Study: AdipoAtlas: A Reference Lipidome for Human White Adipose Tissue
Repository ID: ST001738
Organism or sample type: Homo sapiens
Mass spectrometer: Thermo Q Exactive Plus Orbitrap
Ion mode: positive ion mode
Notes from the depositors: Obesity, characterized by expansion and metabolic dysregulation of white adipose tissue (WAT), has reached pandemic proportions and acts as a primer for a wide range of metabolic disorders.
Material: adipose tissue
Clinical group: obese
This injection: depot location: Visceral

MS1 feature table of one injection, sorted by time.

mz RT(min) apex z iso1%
165.051 9.35 2.4e6 1 7
490.286 9.35 1.9e6 1 23
222.005 9.35 7.2e5 - -
286.201 9.35 6.7e5 1 17
165.077 9.38 1.8e6 - -
161.082 9.38 1.6e6 - -
165.114 9.40 9.0e5 - -
212.074 9.41 3.1e6 - -
179.093 9.41 1.3e6 1 10
152.082 9.41 1.1e6 - -
175.098 9.41 8.8e5 - -
223.064 9.41 7.3e5 1 9
167.093 9.41 6.7e5 - -
154.098 9.41 6.3e5 1 8
202.109 9.41 5.8e5 - -
177.077 9.41 4.8e5 - -
156.077 9.42 4.7e5 - -
650.396 9.45 1.8e6 2 69
628.383 9.45 1.3e6 2 58
166.086 9.45 4.8e5 - -
175.985 9.48 7.4e5 - -
166.086 9.48 4.6e5 - -
165.051 9.50 2.4e6 - -
222.005 9.50 5.2e5 - -
606.872 9.50 5.0e5 - -
175.098 9.51 7.7e5 - -
268.999 9.53 5.9e5 - -
672.409 9.57 1.3e6 2 60
606.370 9.57 8.3e5 1 27
161.082 9.57 1.5e6 1 11
152.082 9.57 9.7e5 1 11
175.098 9.57 6.9e5 - -
165.077 9.59 1.5e6 - -
179.093 9.59 1.2e6 - -
223.064 9.59 5.7e5 1 8
156.077 9.59 4.9e5 - -
158.013 9.62 1.3e6 - -
180.978 9.62 7.6e5 - -
158.973 9.62 5.9e5 - -
161.082 9.63 1.3e6 - -
152.082 9.63 8.7e5 - -
175.098 9.63 7.4e5 - -
650.396 9.64 1.9e6 2 55
672.409 9.64 1.1e6 2 61
606.370 9.64 6.7e5 2 61
222.005 9.64 5.4e5 - -
157.975 9.69 2.5e6 - -
650.898 9.70 1.2e6 1 12
606.370 9.70 5.9e5 2 54
161.082 9.70 1.6e6 - -
165.077 9.70 1.5e6 - -
175.098 9.70 8.0e5 - -
202.109 9.70 5.9e5 - -
223.064 9.70 4.9e5 - -
177.077 9.70 4.8e5 - -
650.396 9.73 1.7e6 1 27
672.409 9.73 1.6e6 2 60
151.098 9.73 1.5e6 - -
153.114 9.73 1.3e6 - -
165.114 9.73 8.1e5 - -
175.098 9.73 7.9e5 - -
167.093 9.73 7.1e5 - -
200.997 9.76 1.9e6 - -
211.013 9.76 5.9e5 - -
534.313 9.79 1.3e6 1 19
167.093 9.80 5.3e5 - -
165.077 9.83 1.3e6 - -
241.204 9.84 2.0e6 2 30
159.970 9.84 1.0e6 - -
156.079 9.84 5.5e5 - -
165.051 9.85 2.5e6 1 13
199.999 9.85 8.4e5 - -
628.383 9.85 7.2e5 2 60
214.085 9.87 5.7e5 - -
161.082 9.88 1.5e6 - -
179.093 9.88 1.1e6 - -
152.082 9.88 9.4e5 - -
175.098 9.88 7.5e5 1 11
202.109 9.88 5.6e5 - -
156.077 9.88 4.6e5 - -
175.098 9.91 8.7e5 - -
223.064 9.91 7.1e5 - -
177.077 9.91 5.1e5 - -
255.227 9.93 7.1e5 1 12
694.924 9.93 6.1e5 1 13
246.170 9.93 5.3e5 1 11
628.885 9.93 5.2e5 - -
200.997 9.94 2.1e6 - -
159.970 9.94 9.9e5 - -
165.077 9.97 1.6e6 - -
151.098 10.00 1.7e6 - -
161.082 10.00 1.4e6 1 11
179.093 10.00 1.2e6 - -
165.114 10.00 9.8e5 - -
152.082 10.00 8.8e5 - -
175.098 10.00 8.1e5 - -
202.109 10.00 4.9e5 - -
672.409 10.01 1.4e6 2 63
694.422 10.01 8.5e5 1 29
223.064 10.02 7.5e5 - -
165.114 10.05 6.1e5 - -
165.051 10.06 2.0e6 1 8
200.997 10.06 1.9e6 1 5
158.013 10.06 1.1e6 - -
199.999 10.06 7.9e5 - -
175.985 10.06 7.2e5 - -
180.978 10.06 6.4e5 - -
211.013 10.06 6.3e5 - -
157.975 10.07 2.7e6 1 5
158.973 10.07 6.1e5 - -
153.114 10.08 1.5e6 - -
223.064 10.10 5.7e5 - -
165.077 10.14 1.6e6 - -
161.082 10.14 1.6e6 1 8
179.093 10.14 1.3e6 - -
152.082 10.14 9.1e5 1 10
175.098 10.14 7.1e5 1 12
202.109 10.14 5.4e5 - -
177.077 10.14 4.7e5 - -
672.409 10.15 1.0e6 2 78
235.238 10.15 1.1e6 - -
694.924 10.20 7.9e5 1 15
175.098 10.20 6.4e5 - -
153.114 10.21 1.2e6 - -
165.114 10.21 7.4e5 - -
578.339 10.21 7.3e5 1 29
167.093 10.21 5.9e5 - -
165.051 10.27 2.5e6 - -
200.997 10.27 2.0e6 - -
694.422 10.27 9.1e5 1 25
650.396 10.27 8.1e5 2 56
716.435 10.27 6.7e5 2 61
235.173 10.27 6.0e5 1 13
222.005 10.27 4.8e5 - -
161.082 10.28 1.6e6 1 8
165.077 10.28 1.4e6 1 9
214.085 10.28 6.5e5 - -
179.093 10.28 1.2e6 1 9
152.082 10.28 1.0e6 - -
175.098 10.28 7.4e5 - -
223.064 10.28 6.1e5 1 9
202.109 10.28 5.5e5 1 10
156.077 10.28 4.6e5 - -
177.077 10.28 4.6e5 1 8
166.098 10.28 4.6e5 - -
214.085 10.29 5.3e5 - -
161.082 10.31 1.3e6 - -
157.975 10.34 2.6e6 1 6
231.116 10.34 2.5e6 - -
165.051 10.34 2.1e6 1 7
232.154 10.34 6.2e5 1 10
650.396 10.40 9.0e5 2 56
165.114 10.40 6.8e5 - -
161.082 10.40 1.2e6 - -
152.082 10.40 8.7e5 - -
175.098 10.40 6.3e5 - -
167.093 10.40 6.1e5 - -
202.109 10.40 5.0e5 - -
694.422 10.44 1.2e6 2 69
179.093 10.46 1.2e6 1 8
223.064 10.46 7.8e5 - -
175.098 10.46 7.1e5 1 12
214.095 10.46 5.1e5 - -
165.077 10.47 1.4e6 1 8
716.435 10.47 7.4e5 2 67
158.013 10.49 1.2e6 - -
175.985 10.49 7.5e5 - -
180.979 10.49 7.1e5 - -
175.098 10.51 5.0e5 - -
175.098 10.56 6.4e5 - -
202.109 10.56 4.8e5 - -
223.064 10.56 4.8e5 1 9
165.077 10.57 1.3e6 1 8
161.082 10.57 1.2e6 1 12
199.999 10.64 8.9e5 - -
199.039 10.64 8.9e5 - -
211.013 10.64 8.0e5 - -
194.118 10.64 4.8e5 1 20
165.051 10.65 2.4e6 1 7
153.114 10.65 1.5e6 - -
167.093 10.66 5.4e5 - -
672.409 10.67 8.2e5 2 75
738.448 10.67 5.5e5 2 86
222.055 10.67 4.6e5 - -
716.435 10.68 6.9e5 2 88
218.139 10.76 1.3e6 1 10
165.051 10.77 2.4e6 - -
216.085 10.81 3.2e6 - -
161.082 10.81 1.2e6 - -
175.098 10.81 6.1e5 - -
153.114 10.83 1.2e6 - -
165.114 10.84 6.5e5 - -
214.085 10.86 5.3e5 - -
167.093 10.89 5.3e5 - -
163.098 10.91 3.6e6 1 10
165.077 10.91 1.4e6 - -
152.082 10.91 7.8e5 - -
175.098 10.91 6.0e5 - -
223.064 10.91 5.1e5 - -
157.975 10.98 2.2e6 - -
153.114 10.98 1.2e6 - -
165.051 10.99 2.3e6 - -
194.118 10.99 5.2e5 - -
694.422 11.00 4.9e5 2 70
179.093 11.02 9.8e5 - -
165.051 11.05 1.9e6 - -
498.310 11.10 5.5e5 - -
165.051 11.12 2.5e6 - -
694.422 11.12 6.4e5 2 71
738.448 11.12 5.7e5 2 73
222.055 11.12 5.1e5 - -
525.307 11.13 4.5e5 2 55
161.082 11.15 1.1e6 - -
152.082 11.15 8.0e5 - -
175.098 11.15 5.3e5 1 13
165.077 11.16 1.5e6 - -
214.085 11.16 6.1e5 - -
223.064 11.16 5.2e5 - -
157.975 11.21 2.7e6 - -
200.997 11.21 2.1e6 1 8
158.013 11.21 1.3e6 - -
159.970 11.21 1.1e6 1 5
180.979 11.21 6.4e5 - -
158.973 11.21 6.3e5 - -
207.142 11.25 4.5e5 1 13
163.098 11.26 2.9e6 - -
161.082 11.26 9.7e5 - -
194.118 11.29 1.8e6 - -
165.077 11.39 1.3e6 - -
223.064 11.39 5.9e5 - -
153.114 11.42 9.9e5 - -
165.051 11.44 2.5e6 - -
200.997 11.44 2.1e6 - -
211.013 11.44 1.1e6 - -
547.320 11.44 4.8e5 2 50
175.098 11.55 4.7e5 - -
153.114 11.57 1.0e6 - -
165.051 11.61 2.0e6 - -
153.114 11.62 1.6e6 - -
175.098 11.63 8.2e5 - -
214.084 11.63 5.2e5 - -
159.030 11.63 5.0e5 - -
268.999 11.68 4.6e5 - -
177.055 11.70 4.6e5 - -
171.149 11.70 4.5e5 1 12
151.098 11.71 2.2e6 - -
154.098 11.71 8.8e5 - -
151.098 11.74 3.4e6 - -
160.074 11.75 5.0e5 - -
216.086 11.76 2.7e6 - -
160.074 11.78 7.3e5 1 7
159.067 11.78 4.8e5 - -
158.013 11.79 1.6e6 - -
202.969 11.79 4.5e5 - -
214.095 11.80 6.1e5 - -
167.093 11.81 1.9e6 - -
223.064 11.82 1.1e6 - -
157.975 11.84 3.2e6 - -
158.013 11.84 2.0e6 - -
199.039 11.84 1.5e6 - -
165.051 11.84 1.4e6 - -
199.999 11.84 1.3e6 - -
159.970 11.84 1.2e6 - -
211.013 11.84 1.1e6 - -
183.062 11.84 9.0e5 1 15
175.985 11.84 8.9e5 - -
158.154 11.84 6.3e5 - -
158.973 11.84 6.2e5 - -
202.994 11.84 4.5e5 - -
164.921 11.85 2.6e6 - -
186.996 11.85 1.9e6 - -
180.895 11.85 1.7e6 - -
202.975 11.85 1.5e6 - -
268.999 11.85 1.3e6 - -
218.949 11.85 7.1e5 - -
284.972 11.85 5.9e5 - -
272.033 11.85 5.0e5 - -
246.924 11.85 4.7e5 - -
154.098 11.88 2.9e6 - -
179.093 11.88 2.8e6 - -
175.098 11.88 2.4e6 - -
180.124 11.88 2.3e6 - -
220.119 11.88 1.2e6 - -
173.082 11.88 9.8e5 - -
196.156 11.88 9.2e5 - -
234.135 11.88 7.2e5 - -
207.124 11.88 6.8e5 - -
214.108 11.88 6.4e5 - -
180.088 11.88 5.9e5 - -
209.140 11.88 5.9e5 - -
224.151 11.88 5.8e5 - -
259.167 11.88 5.6e5 - -
197.001 11.88 5.2e5 - -
155.974 11.88 4.7e5 - -
182.129 11.88 4.6e5 - -
159.067 11.89 6.6e5 - -
175.098 11.92 2.2e6 - -
157.975 11.92 2.1e6 - -
158.013 11.92 1.1e6 - -
154.098 11.94 2.2e6 - -
159.030 11.94 6.4e5 - -
164.921 11.94 1.5e6 - -
202.975 11.94 6.6e5 - -
181.028 11.96 2.4e6 - -
199.999 11.97 9.0e5 - -
159.067 11.99 8.6e5 1 21
170.027 11.99 5.8e5 - -
250.051 12.00 7.3e5 - -
170.129 12.00 5.2e5 - -
197.140 12.00 5.2e5 - -
173.082 12.03 1.3e6 1 16
160.074 12.03 8.8e5 - -
177.114 12.04 3.5e6 - -
167.093 12.04 3.4e6 - -
217.120 12.04 3.4e6 1 11
204.125 12.04 3.3e6 1 10
169.108 12.04 3.0e6 1 9
179.129 12.04 2.9e6 1 9
154.098 12.04 2.8e6 1 10
176.093 12.04 2.8e6 1 8
194.140 12.04 2.8e6 1 12
202.109 12.04 2.6e6 - -
152.082 12.04 2.5e6 - -
206.140 12.04 2.5e6 1 13
181.108 12.04 2.4e6 1 8
152.118 12.04 2.4e6 - -
158.093 12.04 2.3e6 1 8
155.129 12.04 2.2e6 1 8
231.135 12.04 2.1e6 1 10
189.114 12.04 1.8e6 - -
219.135 12.04 1.7e6 1 13
150.103 12.04 1.6e6 1 20
166.098 12.04 1.6e6 - -
164.093 12.04 1.6e6 - -
183.124 12.04 1.6e6 1 9
233.151 12.04 1.6e6 - -
191.129 12.04 1.5e6 1 10
193.109 12.04 1.5e6 1 10
208.119 12.04 1.5e6 - -
218.140 12.04 1.4e6 1 13
206.104 12.04 1.4e6 1 9
229.120 12.04 1.3e6 - -
155.093 12.04 1.2e6 - -
208.156 12.04 1.2e6 1 11
156.113 12.04 1.2e6 - -
166.109 12.04 1.2e6 - -
220.156 12.04 1.1e6 - -
183.088 12.04 1.1e6 - -
245.151 12.04 1.1e6 - -
168.113 12.04 1.1e6 - -
194.104 12.04 1.1e6 - -
195.124 12.04 1.0e6 - -
243.135 12.04 1.0e6 1 12
221.151 12.04 9.9e5 - -
222.135 12.04 9.8e5 - -
210.135 12.04 9.4e5 - -
205.120 12.04 9.2e5 - -
214.108 12.04 9.1e5 - -
184.108 12.04 9.1e5 - -
154.134 12.04 9.0e5 - -
218.104 12.04 9.0e5 - -
258.146 12.04 8.3e5 - -
170.092 12.04 8.3e5 - -
247.167 12.04 8.2e5 - -
197.103 12.04 8.1e5 - -
171.124 12.04 7.7e5 - -
185.103 12.04 7.5e5 - -
235.167 12.04 7.4e5 - -
232.156 12.04 7.3e5 - -
230.140 12.04 7.2e5 - -
223.119 12.04 7.1e5 - -
166.134 12.04 7.0e5 - -
209.103 12.04 7.0e5 - -
272.162 12.04 6.9e5 - -
203.129 12.04 6.6e5 - -
196.119 12.04 6.6e5 - -
203.104 12.04 6.5e5 - -
224.114 12.04 6.5e5 - -
205.108 12.04 6.4e5 - -
215.104 12.04 6.3e5 - -
152.093 12.04 6.2e5 - -
270.146 12.04 6.0e5 - -
205.145 12.04 6.0e5 - -
257.151 12.04 5.9e5 - -
247.130 12.04 5.9e5 - -
260.162 12.04 5.9e5 - -
228.124 12.04 5.9e5 - -
195.088 12.04 5.8e5 - -
284.162 12.04 5.8e5 - -
249.146 12.04 5.8e5 - -
233.115 12.04 5.7e5 - -
241.120 12.04 5.6e5 - -
256.131 12.04 5.6e5 - -
232.119 12.04 5.6e5 - -
259.167 12.04 5.5e5 - -
235.130 12.04 5.5e5 - -
207.135 12.04 5.4e5 - -
261.146 12.04 5.4e5 - -
211.119 12.04 5.4e5 - -
199.119 12.04 5.3e5 - -
